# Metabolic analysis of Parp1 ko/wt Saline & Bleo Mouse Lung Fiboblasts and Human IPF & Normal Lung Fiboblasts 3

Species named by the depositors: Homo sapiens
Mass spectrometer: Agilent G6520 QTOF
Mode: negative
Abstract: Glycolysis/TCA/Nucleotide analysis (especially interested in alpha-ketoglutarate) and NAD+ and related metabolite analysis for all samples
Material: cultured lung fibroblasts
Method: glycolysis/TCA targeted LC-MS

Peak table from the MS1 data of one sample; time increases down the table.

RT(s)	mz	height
1984	299.002	1.0e3
1984	481.964	5.7e2
1986	325.019	9.0e2
1986	150.932	8.9e2
1986	603.958	8.8e2
1986	223.020	8.8e2
1986	796.026	8.6e2
1986	757.979	8.2e2
1986	1010.022	5.9e2
1987	347.088	7.0e2
1988	195.904	8.8e2
1988	449.095	5.2e2
1988	192.958	4.8e2
1989	129.091	7.6e2
1989	265.144	5.5e2
1990	305.244	6.0e2
1990	866.995	4.8e2
1991	1046.007	1.1e3
1991	828.990	8.1e2
1991	113.021	7.5e2
1991	423.087	7.4e2
1991	345.010	7.4e2
1991	151.054	7.0e2
1991	387.022	5.9e2
1991	725.513	5.5e2
1992	316.061	8.9e2
1992	250.038	7.7e2
1992	196.903	6.0e2
1992	185.152	5.4e2
1992	112.983	5.3e2
1993	293.176	8.0e2
1993	347.010	6.0e2
1994	269.248	9.5e2
1994	312.907	6.1e2
1994	197.808	5.9e2
1995	209.932	5.9e2
1995	286.100	5.7e2
1995	181.000	5.2e2
1995	277.051	5.0e2
1996	176.895	8.1e2
1996	608.097	6.3e2
1996	223.017	6.0e2
1997	435.081	9.1e2
1997	173.956	5.2e2
1997	388.124	5.1e2
1997	157.084	5.1e2
1998	130.086	7.4e2
1998	725.524	5.0e2
1999	796.019	9.7e2
1999	593.979	6.7e2
1999	242.174	6.5e2
1999	469.942	6.2e2
1999	303.231	5.2e2
2000	329.093	7.6e2
2001	176.989	9.6e2
2001	265.147	6.9e2
2001	150.936	6.7e2
2001	935.969	6.4e2
2001	174.987	6.3e2
2001	968.994	6.2e2
2001	174.953	5.9e2
2001	609.944	4.9e2
2002	357.931	9.4e2
2002	150.933	7.2e2
2002	286.910	6.3e2
2002	388.131	5.2e2
2003	249.974	6.3e2
2003	112.986	5.8e2
2003	340.997	5.8e2
2003	173.957	5.8e2
2003	884.015	5.7e2
2004	130.090	6.9e2
2004	272.882	5.9e2
2006	984.998	5.5e2
2006	1009.015	5.2e2
2007	347.008	7.9e2
2007	897.014	7.7e2
2007	994.026	7.3e2
2008	209.067	8.6e2
2008	608.101	7.1e2
2008	1006.983	5.1e2
2009	232.924	9.0e2
2010	709.940	6.9e2
2011	341.005	5.2e2
2011	191.017	4.9e2
2012	276.047	6.6e2
2012	329.099	5.1e2
2013	960.989	5.7e2
2013	286.103	5.4e2
2013	225.082	5.2e2
2014	984.999	7.6e2
2015	187.097	6.2e2
2015	293.180	5.2e2
2016	435.082	9.5e2
2016	176.895	7.4e2
2016	330.915	7.3e2
2016	151.051	7.2e2
2016	199.172	6.1e2
2016	115.040	5.0e2
2017	1005.013	5.7e2
